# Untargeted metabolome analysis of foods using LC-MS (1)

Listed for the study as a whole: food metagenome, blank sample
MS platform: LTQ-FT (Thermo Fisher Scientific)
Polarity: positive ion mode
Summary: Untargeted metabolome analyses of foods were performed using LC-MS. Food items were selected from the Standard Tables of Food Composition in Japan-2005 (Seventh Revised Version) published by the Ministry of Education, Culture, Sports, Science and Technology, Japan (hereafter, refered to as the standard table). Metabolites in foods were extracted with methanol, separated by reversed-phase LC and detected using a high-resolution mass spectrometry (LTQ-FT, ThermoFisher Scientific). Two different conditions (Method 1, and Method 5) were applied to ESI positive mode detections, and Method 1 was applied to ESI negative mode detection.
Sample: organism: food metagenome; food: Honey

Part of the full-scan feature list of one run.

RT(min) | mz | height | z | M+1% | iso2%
41.97 | 525.217 | 3.9e4 | 1 | 24 | -
41.97 | 690.552 | 1.5e4 | - | - | -
42.00 | 690.529 | 1.3e4 | - | - | -
42.06 | 690.558 | 1.4e4 | - | - | -
42.08 | 690.571 | 1.5e4 | - | - | -
42.11 | 613.838 | 1.6e4 | - | - | -
42.15 | 438.238 | 7.0e4 | 1 | 26 | -
42.15 | 529.218 | 2.6e4 | 1 | 29 | -
42.18 | 339.107 | 3.6e4 | 1 | 17 | -
42.18 | 325.113 | 3.0e4 | 1 | 14 | -
42.30 | 443.191 | 3.4e4 | 1 | 27 | -
42.30 | 359.149 | 1.6e4 | 1 | 26 | -
42.30 | 690.545 | 1.5e4 | - | - | -
42.30 | 341.138 | 1.5e4 | 1 | 20 | -
42.33 | 373.149 | 1.9e4 | 1 | 13 | -
42.39 | 345.154 | 1.3e4 | - | - | -
42.42 | 613.844 | 1.5e4 | - | - | -
42.42 | 489.196 | 1.3e4 | 1 | 27 | -
42.45 | 347.123 | 1.7e4 | 1 | 27 | -
42.45 | 690.596 | 1.4e4 | - | - | -
42.45 | 369.118 | 1.3e4 | 1 | 27 | -
42.54 | 347.123 | 2.4e4 | 1 | 20 | -
42.54 | 613.853 | 1.5e4 | - | - | -
42.57 | 350.217 | 1.7e4 | 1 | 17 | -
42.57 | 527.233 | 1.3e4 | 1 | 20 | -
42.60 | 463.228 | 3.8e4 | 1 | 23 | -
42.60 | 509.223 | 3.4e4 | 1 | 26 | -
42.69 | 325.113 | 3.0e4 | - | - | -
42.69 | 531.204 | 2.2e4 | 1 | 29 | -
42.78 | 613.831 | 1.5e4 | - | - | -
42.78 | 690.556 | 1.5e4 | - | - | -
42.78 | 498.259 | 1.4e4 | 1 | 29 | -
42.84 | 525.217 | 2.9e4 | 1 | 24 | -
42.90 | 241.143 | 1.4e4 | - | - | -
42.96 | 241.143 | 4.0e4 | - | - | -
42.96 | 528.265 | 2.3e4 | 1 | 27 | -
43.08 | 219.123 | 1.8e4 | - | - | -
43.11 | 527.233 | 1.7e4 | 1 | 12 | -
43.15 | 552.477 | 1.3e4 | - | - | -
43.21 | 690.577 | 2.0e4 | - | - | -
43.21 | 613.849 | 2.0e4 | - | - | -
43.21 | 789.231 | 1.6e4 | - | - | -
43.21 | 282.170 | 1.4e4 | - | - | -
43.21 | 552.469 | 1.3e4 | - | - | -
43.27 | 227.128 | 2.0e4 | - | - | -
43.33 | 690.586 | 2.2e4 | - | - | -
43.33 | 346.157 | 2.0e4 | - | - | -
43.33 | 394.624 | 1.3e4 | - | - | -
43.33 | 424.979 | 1.3e4 | - | - | -
43.36 | 242.145 | 1.6e4 | 1 | 19 | -
43.39 | 242.147 | 3.1e4 | 1 | 10 | -
43.39 | 326.138 | 1.5e4 | 1 | 27 | -
43.39 | 331.175 | 1.4e4 | - | - | -
43.39 | 789.178 | 1.4e4 | - | - | -
43.45 | 690.558 | 2.1e4 | - | - | -
43.45 | 690.542 | 2.0e4 | - | - | -
43.45 | 613.817 | 1.8e4 | - | - | -
43.48 | 509.223 | 4.5e4 | 1 | 25 | -
43.48 | 282.170 | 2.4e4 | 1 | 20 | -
43.48 | 613.835 | 2.0e4 | - | - | -
43.48 | 331.175 | 1.6e4 | 1 | 22 | -
43.51 | 544.259 | 3.1e4 | 1 | 32 | -
43.58 | 613.827 | 2.0e4 | - | - | -
43.58 | 690.548 | 2.0e4 | - | - | -
43.58 | 552.447 | 1.3e4 | - | - | -
43.61 | 789.202 | 1.6e4 | - | - | -
43.70 | 241.143 | 5.7e4 | - | - | -
43.73 | 465.244 | 1.7e4 | 1 | 21 | -
43.76 | 314.123 | 1.8e4 | 1 | 18 | -
43.79 | 613.856 | 1.5e4 | - | - | -
43.83 | 327.143 | 3.0e4 | - | - | -
43.89 | 386.181 | 1.4e4 | 1 | 23 | -
43.92 | 689.301 | 4.0e4 | 1 | 33 | -
43.92 | 749.280 | 1.7e4 | - | - | -
43.92 | 735.340 | 1.4e4 | 1 | 35 | -
43.92 | 613.816 | 1.3e4 | - | - | -
43.95 | 368.228 | 1.4e4 | 1 | 29 | -
43.98 | 351.201 | 1.3e4 | - | - | -
44.01 | 613.809 | 1.8e4 | - | - | -
44.01 | 789.181 | 1.4e4 | - | - | -
44.07 | 205.143 | 2.0e4 | - | - | -
44.09 | 301.175 | 6.6e4 | 1 | 14 | -
44.09 | 663.333 | 2.9e4 | 1 | 36 | 8
44.12 | 205.143 | 2.6e4 | 1 | 8 | -
44.12 | 613.825 | 1.6e4 | - | - | -
44.12 | 205.142 | 1.5e4 | 1 | 14 | -
44.15 | 690.552 | 1.7e4 | - | - | -
44.18 | 331.175 | 1.8e4 | - | - | -
44.18 | 613.853 | 1.4e4 | - | - | -
44.26 | 325.113 | 2.7e4 | - | - | -
44.26 | 690.562 | 2.1e4 | - | - | -
44.26 | 552.459 | 1.4e4 | - | - | -
44.32 | 331.175 | 2.6e4 | - | - | -
44.32 | 613.830 | 1.9e4 | - | - | -
44.35 | 385.147 | 4.9e4 | - | - | -
44.35 | 458.111 | 1.6e4 | - | - | -
44.35 | 380.186 | 1.5e4 | 1 | 29 | -
44.35 | 763.281 | 1.4e4 | - | - | -
44.38 | 401.121 | 2.9e4 | 1 | 18 | -
44.38 | 763.267 | 2.8e4 | 1 | 38 | -
